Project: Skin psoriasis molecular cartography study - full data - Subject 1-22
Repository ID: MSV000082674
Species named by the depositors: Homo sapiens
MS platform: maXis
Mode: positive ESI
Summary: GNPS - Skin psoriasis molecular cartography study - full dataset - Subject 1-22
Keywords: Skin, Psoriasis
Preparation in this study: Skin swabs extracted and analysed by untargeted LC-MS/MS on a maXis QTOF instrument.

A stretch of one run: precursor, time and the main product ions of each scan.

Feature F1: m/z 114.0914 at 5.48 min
strong (>30%): 80.5506 114.0901

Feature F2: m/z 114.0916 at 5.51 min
strong (>30%): 114.0906
medium (5-30%): 114.0302 114.0556 114.2829 114.5445

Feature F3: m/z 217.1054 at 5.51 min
strong (>30%): 125.1003 173.9153 201.1170 203.0613 217.1061

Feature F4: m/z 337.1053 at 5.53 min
strong (>30%): 337.1074
medium (5-30%): 80.9454 89.0683 125.0314 133.0655 171.1136 205.0492 290.0213 293.0116 314.8560 321.1057 321.3408 335.1307
weak (<5%): 321.2054

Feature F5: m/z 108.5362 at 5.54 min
strong (>30%): 87.0035 98.5113
medium (5-30%): 90.9467 96.2253

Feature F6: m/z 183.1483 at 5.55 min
strong (>30%): 106.9391 125.0581 140.0576 142.9664 156.1382 159.9703 162.0016 165.9293 180.0215 183.1458
medium (5-30%): 125.0359 141.9579 160.0415 160.1723

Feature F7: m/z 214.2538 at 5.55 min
strong (>30%): 123.0874 154.0922 159.0070 169.9196 172.9546 179.1450 192.0755

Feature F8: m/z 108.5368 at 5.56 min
strong (>30%): 79.0164 89.5079 98.5110
medium (5-30%): 96.0090

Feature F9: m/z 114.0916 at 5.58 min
strong (>30%): 114.0909
medium (5-30%): 85.8190

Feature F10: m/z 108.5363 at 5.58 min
strong (>30%): 81.5224 96.0155 98.5119
medium (5-30%): 89.9618 97.5128 98.0142 98.5659

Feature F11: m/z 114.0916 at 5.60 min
strong (>30%): 114.0927
medium (5-30%): 107.3877

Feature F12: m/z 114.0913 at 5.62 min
strong (>30%): 114.0914
medium (5-30%): 113.9644

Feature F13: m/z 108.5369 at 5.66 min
strong (>30%): 98.0158 98.5100 99.5314
medium (5-30%): 96.0066 98.6429 100.2387 100.2845 101.2224 103.6751

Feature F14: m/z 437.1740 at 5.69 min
strong (>30%): 90.9715 140.1424 220.0248 250.9350 294.8148 301.9781 319.0219 323.2255 324.8968 341.0636 359.6672 390.9675 416.1842 420.0826 437.1676
medium (5-30%): 347.9524 351.7488 377.2150

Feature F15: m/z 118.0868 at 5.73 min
strong (>30%): 118.0854
medium (5-30%): 100.0358

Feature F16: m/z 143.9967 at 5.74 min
strong (>30%): 84.9611 88.0245 100.0338 102.0340 103.9526 109.0317 121.9640 122.0178 125.9847 127.0737 138.9986

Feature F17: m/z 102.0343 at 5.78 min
strong (>30%): 79.0165 88.0237 97.0276 99.0303

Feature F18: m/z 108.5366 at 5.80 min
strong (>30%): 87.0036 98.0121
medium (5-30%): 98.8760

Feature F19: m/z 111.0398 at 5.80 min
strong (>30%): 83.8816 87.0036 87.9145 88.0235 97.0306 99.0125
medium (5-30%): 74.9785

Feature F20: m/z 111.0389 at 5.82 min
strong (>30%): 79.0164 87.0053 88.0226 91.0264 96.0101 97.0298 99.0127 100.0328
medium (5-30%): 89.0101 99.9085 100.0556 102.0319 104.9053 108.0210

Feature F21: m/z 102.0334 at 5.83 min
strong (>30%): 88.0230 97.0461
medium (5-30%): 79.0172
weak (<5%): 97.1284

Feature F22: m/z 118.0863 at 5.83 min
strong (>30%): 118.0860
medium (5-30%): 97.5402

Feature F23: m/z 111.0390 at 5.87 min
strong (>30%): 77.9860 87.0035 88.0245 89.0177 96.0110 97.0276 99.0124 100.0378
medium (5-30%): 92.9426 98.0160 101.8874

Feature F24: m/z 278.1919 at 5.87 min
strong (>30%): 105.0683 278.1897
medium (5-30%): 161.1298 168.0358 194.0422 232.1202 233.1299 255.9669 256.7531

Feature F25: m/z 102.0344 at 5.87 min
strong (>30%): 88.0231 88.5251 90.5222 94.6658 97.0285 99.5300

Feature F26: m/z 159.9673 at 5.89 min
strong (>30%): 140.0506 141.9556 142.9973 144.9915

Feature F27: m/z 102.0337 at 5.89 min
strong (>30%): 79.0178 97.0280
medium (5-30%): 84.9611 88.0234

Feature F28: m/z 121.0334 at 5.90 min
strong (>30%): 79.0182 84.9593 88.0257 97.0312 97.8567 102.0200 102.0341 102.9729 111.0383

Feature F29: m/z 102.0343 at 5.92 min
strong (>30%): 79.0176 88.0238 97.0281

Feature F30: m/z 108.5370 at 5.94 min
strong (>30%): 87.0035 88.0227 98.0121
medium (5-30%): 97.9727
